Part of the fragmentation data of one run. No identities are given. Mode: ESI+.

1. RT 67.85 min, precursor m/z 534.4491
strong (>30%): 265.2798 308.3554 504.5891 506.6758 516.5726 517.3925
medium (5-30%): 264.2693 280.3049 294.3391 336.3815 366.2087 476.5038 515.8475

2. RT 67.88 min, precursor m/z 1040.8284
strong (>30%): 1023.1100
medium (5-30%): 605.7032 652.7277 786.7519 980.9057 983.1163 987.9732 995.0719 996.8348 1005.2086 1006.0356 1008.9361 1022.4263 1024.0851

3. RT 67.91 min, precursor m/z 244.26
strong (>30%): 226.2132 227.0613
medium (5-30%): 121.0968 171.1562 184.0451 185.1613 186.0645 202.1744 215.1467
weak (<5%): 102.1183 197.2147

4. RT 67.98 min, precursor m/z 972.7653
strong (>30%): 439.3373 467.3975
medium (5-30%): 353.2260 355.2760 383.2183 399.1842 437.3465 465.3845 483.3901 609.5179 637.5362 796.6241 814.7269 830.7249

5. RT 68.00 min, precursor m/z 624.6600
strong (>30%): 323.3770 324.3901 589.6986 605.7316 606.7321 607.7249
medium (5-30%): 267.3185 268.3385 296.3578 300.3738 325.3876 368.4522 508.7196 522.6231

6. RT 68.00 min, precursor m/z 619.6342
strong (>30%): 95.0848 97.1004 109.1004 111.1161 123.1162 125.1316 137.1320 149.1316 352.3559 368.3869 601.6270
medium (5-30%): 121.1005 163.1472 268.2989

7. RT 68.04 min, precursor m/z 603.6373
strong (>30%): 265.3019 585.6702
medium (5-30%): 321.3835 393.3756 435.4839 477.5132 519.5516 529.5815 545.6025 547.5731 561.7021 567.6636 584.7930 586.6792

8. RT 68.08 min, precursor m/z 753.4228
strong (>30%): 379.4485 696.6925 697.6854
medium (5-30%): 340.0551 361.4164 392.3501 641.6408 734.8505 735.8211 736.5001
weak (<5%): 695.6200

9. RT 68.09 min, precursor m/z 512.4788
strong (>30%): 512.5918
medium (5-30%): 511.9277

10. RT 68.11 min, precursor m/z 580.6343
strong (>30%): 272.3236 300.3212 328.3735 548.6082 562.6707 563.6323
medium (5-30%): 296.3674 301.3357 324.3601 352.4362 356.4244 519.6328 520.6161 561.8580

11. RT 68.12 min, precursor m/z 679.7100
strong (>30%): 679.7124
medium (5-30%): 352.3920 353.3953 366.3715 367.3750 660.6990 661.7023
weak (<5%): 356.3873 370.3661

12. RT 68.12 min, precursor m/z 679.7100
strong (>30%): 679.7010
medium (5-30%): 662.7729
weak (<5%): 660.7827 661.7519

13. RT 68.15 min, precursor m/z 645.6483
strong (>30%): 627.7068
medium (5-30%): 393.4843 407.3515 421.4258 435.4496 449.4388 463.4428 477.4733 491.5390 505.5066 519.5362 547.5735 561.5749 609.6852

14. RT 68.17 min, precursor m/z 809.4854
strong (>30%): 417.4595 435.4510
medium (5-30%): 340.0035 792.3549

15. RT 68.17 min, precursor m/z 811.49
strong (>30%): 417.4874 435.4130 436.4960 437.4309 793.7789 794.5384
medium (5-30%): 339.9846 341.0325 342.0017 418.4720 754.9636 792.8669
weak (<5%): 753.8068

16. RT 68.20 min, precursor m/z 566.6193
strong (>30%): 300.3203 549.6415
medium (5-30%): 267.2808 282.3115 298.3538 326.3405 548.0838 548.8429
weak (<5%): 536.7017

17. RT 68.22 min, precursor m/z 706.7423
strong (>30%): 688.7482 689.7746 706.7509
medium (5-30%): 184.0388 670.7825 671.8223 674.7999
weak (<5%): 646.7385 650.6533

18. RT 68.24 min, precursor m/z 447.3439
strong (>30%): 141.0902 289.0652 307.2443
medium (5-30%): 85.1060 99.0900 149.0985

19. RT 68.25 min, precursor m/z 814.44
strong (>30%): 184.0420 476.3781 521.4847 543.4701 629.6429 795.8373 796.8360 797.7230
medium (5-30%): 392.2798 437.4493 502.5004 547.5140 569.4717 673.7399

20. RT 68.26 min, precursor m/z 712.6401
strong (>30%): 439.4164 467.4471 495.4598
medium (5-30%): 523.5117

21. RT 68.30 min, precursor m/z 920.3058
strong (>30%): 149.0441 221.0833 225.0419 239.0939 281.0498
medium (5-30%): 147.0649 184.0724 207.0314 295.1016 299.0603 355.0683 369.1201
weak (<5%): 167.0546 209.0106

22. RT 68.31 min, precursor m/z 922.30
strong (>30%): 149.0441 221.0834 225.0419 239.0939 281.0499
medium (5-30%): 147.0649 184.0724 207.0316 222.0837 223.0799 226.0421 282.0501 295.1017 299.0604

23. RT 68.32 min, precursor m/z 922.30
strong (>30%): 221.0674 295.0594 296.0590 297.0625 369.0963 370.1092 371.0959 905.1533
medium (5-30%): 207.0166 209.0272 222.0507 223.0653 281.0326 283.0461

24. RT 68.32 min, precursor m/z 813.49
strong (>30%): 184.0725
weak (<5%): 124.9990

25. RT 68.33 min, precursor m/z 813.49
strong (>30%): 184.0675 436.4866 437.5258 794.8871 795.8937 796.6419
medium (5-30%): 342.0242 418.4897 420.6520 421.4600 435.5203 439.5111 474.5508 628.6315

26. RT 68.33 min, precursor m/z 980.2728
strong (>30%): 149.0441 221.0833 225.0419 281.0498 299.0605 341.0161 355.0683 359.0269 415.0349
medium (5-30%): 147.0649 207.0313 239.0940 285.0083 429.0865

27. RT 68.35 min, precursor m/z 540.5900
strong (>30%): 540.5960
medium (5-30%): 521.5836
weak (<5%): 232.1689 282.3147 283.3179 296.3304 297.3337 522.5870

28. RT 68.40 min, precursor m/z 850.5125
strong (>30%): 184.0686 549.5252 551.5369 577.5472 661.7518 794.5347 832.8550 833.8747
medium (5-30%): 495.4765 576.7180 709.8110 815.9316 832.1654 841.6533

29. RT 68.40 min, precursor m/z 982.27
strong (>30%): 147.0647 149.0443 221.0834 225.0418 281.0497 299.0605 341.0161 342.0164 355.0683 356.0691 359.0269 415.0349
medium (5-30%): 282.0499 343.0137

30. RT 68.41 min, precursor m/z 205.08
strong (>30%): 205.0853 205.1212 205.1562 205.1938

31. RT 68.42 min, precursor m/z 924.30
strong (>30%): 149.0440 184.0724 221.0831 223.0796 225.0419
medium (5-30%): 147.0649 151.0409 207.0313 222.0833 226.0423 227.0383 239.0934 281.0500 283.0469

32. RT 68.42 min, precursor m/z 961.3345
strong (>30%): 184.0725 309.2768
medium (5-30%): 310.2838 439.2366
weak (<5%): 490.6855 604.4973

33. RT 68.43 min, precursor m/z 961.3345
strong (>30%): 925.8787 943.8811 944.8894
medium (5-30%): 309.3484 887.8926 901.9920 923.9506 924.9055 926.8401 943.0770
weak (<5%): 901.0528 903.8947 908.2537

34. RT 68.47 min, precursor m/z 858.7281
strong (>30%): 184.0409 717.7351
medium (5-30%): 840.8917

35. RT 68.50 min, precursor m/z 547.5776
strong (>30%): 474.4375 529.5583 530.5195 547.5843
medium (5-30%): 151.1025 193.1594 323.2782 351.2765 393.3835 407.4209 421.4645 435.4634 463.5393 473.5292

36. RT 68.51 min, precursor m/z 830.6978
strong (>30%): 184.0516
medium (5-30%): 689.7225 812.8909
weak (<5%): 645.6973

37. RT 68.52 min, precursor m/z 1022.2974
strong (>30%): 1004.9733 1006.1102
medium (5-30%): 555.7642 614.6812 615.6818 656.7654 911.0573 911.9819 962.2524 963.0505 964.1135 965.1636 966.1232 1015.3306

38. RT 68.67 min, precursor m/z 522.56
strong (>30%): 504.5931 505.4954

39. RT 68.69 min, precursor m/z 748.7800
strong (>30%): 184.0645 730.7892 731.7882
medium (5-30%): 364.3010 385.3491 607.5875 685.8986 690.7470 712.8034 713.8052
weak (<5%): 625.7236 688.8246 716.8558

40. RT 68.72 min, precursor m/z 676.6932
strong (>30%): 658.7935 659.7610
medium (5-30%): 641.8014 648.8700
weak (<5%): 321.3252 640.7969

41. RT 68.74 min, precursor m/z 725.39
strong (>30%): 351.3551 706.7841 707.7654 708.4358
medium (5-30%): 333.3567 340.0543 361.2833 364.2850 365.3073 669.5967 689.8508
weak (<5%): 667.8470 688.7863

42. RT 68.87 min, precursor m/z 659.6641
strong (>30%): 641.6691
medium (5-30%): 281.2135 309.2908 323.3316 337.3362 351.3023 365.3296 379.3996 393.3665 407.4013 449.4709 477.4654 491.4718 623.7087

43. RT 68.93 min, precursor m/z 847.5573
strong (>30%): 473.4930 491.5261
medium (5-30%): 184.0658 322.0203 490.8447 662.7126 828.8160 829.9410 830.6112

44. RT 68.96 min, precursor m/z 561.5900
strong (>30%): 543.5749 561.5959
medium (5-30%): 151.1414 337.3477 379.3788 393.4001 407.4831 421.3849 435.4393 449.4431 463.4658 477.5118 491.5887 505.5644

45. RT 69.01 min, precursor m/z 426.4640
strong (>30%): 338.3766 356.3873 426.4648
medium (5-30%): 339.3842 340.3925
weak (<5%): 382.4392

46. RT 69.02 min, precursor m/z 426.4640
strong (>30%): 356.4243
medium (5-30%): 340.4202

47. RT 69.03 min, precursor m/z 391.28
strong (>30%): 149.0623 279.1575
medium (5-30%): 167.0611 261.1083 373.3802

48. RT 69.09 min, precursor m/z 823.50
strong (>30%): 431.4041 449.5321 767.6708 805.8422
medium (5-30%): 184.0472 340.0201 725.7625 763.6398 764.8223 765.8747 788.8834 796.0082 804.8381 806.7340

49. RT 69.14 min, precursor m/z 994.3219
strong (>30%): 149.0442 221.0833 225.0422 239.0942 281.0498
medium (5-30%): 147.0651 207.0317 222.0831 226.0424 240.0948 282.0501 295.1013 299.0599 300.0609

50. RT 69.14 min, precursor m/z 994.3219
strong (>30%): 149.0442 221.0833 225.0420 239.0939 281.0498
medium (5-30%): 147.0650 207.0315 209.0104 295.1018 299.0604 355.0683 369.1205
weak (<5%): 167.0544 285.0093

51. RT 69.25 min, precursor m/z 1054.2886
strong (>30%): 149.0442 221.0834 225.0420 281.0497 282.0497 285.0078 299.0602 341.0161 355.0683 356.0687 359.0274 415.0349
medium (5-30%): 239.0936 342.0168

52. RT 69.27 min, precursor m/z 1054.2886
strong (>30%): 149.0442 221.0834 225.0420 266.9982 281.0499 285.0083 299.0604 341.0160 355.0683 359.0272
medium (5-30%): 147.0649 239.0942 344.9743 400.9827

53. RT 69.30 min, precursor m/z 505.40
strong (>30%): 487.4482
medium (5-30%): 109.1431 113.1017 151.1597 165.1627 179.1812 193.1974 265.2294 295.2874 421.4263 447.2317 448.6635 469.6531 488.5396

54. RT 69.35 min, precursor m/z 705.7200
strong (>30%): 687.7083 688.7374
medium (5-30%): 184.0113 669.7153
weak (<5%): 645.6669

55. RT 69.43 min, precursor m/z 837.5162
strong (>30%): 445.5036 463.4807
medium (5-30%): 340.0391 820.4683

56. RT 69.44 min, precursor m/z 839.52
strong (>30%): 445.4792 447.4982 463.4974 464.5229 465.5247 822.3145
medium (5-30%): 339.9978 341.0662 341.9955 654.5673 762.6415 792.6405 821.0970
weak (<5%): 820.2458

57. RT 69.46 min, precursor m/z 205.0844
strong (>30%): 115.1528 121.1015 149.1305 155.9663

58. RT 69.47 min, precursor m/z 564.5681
strong (>30%): 298.3420
medium (5-30%): 326.3637

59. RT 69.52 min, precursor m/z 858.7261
strong (>30%): 184.0520
medium (5-30%): 717.8585 839.9528 840.9987

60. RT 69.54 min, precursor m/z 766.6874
strong (>30%): 467.4369 495.4539 521.4613 549.4813
medium (5-30%): 493.4740 509.4659 523.4537 577.5411 749.7109
weak (<5%): 507.4540

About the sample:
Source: Homo sapiens
MS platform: LTQ Orbitrap Velos
Treatment: mock infection
Extract: MPLEx chloroform phase (lipids)
Method: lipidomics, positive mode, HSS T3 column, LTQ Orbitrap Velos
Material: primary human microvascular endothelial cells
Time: 0 h
Title: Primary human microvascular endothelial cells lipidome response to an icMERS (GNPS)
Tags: omics, lipidomics, MERS-CoV
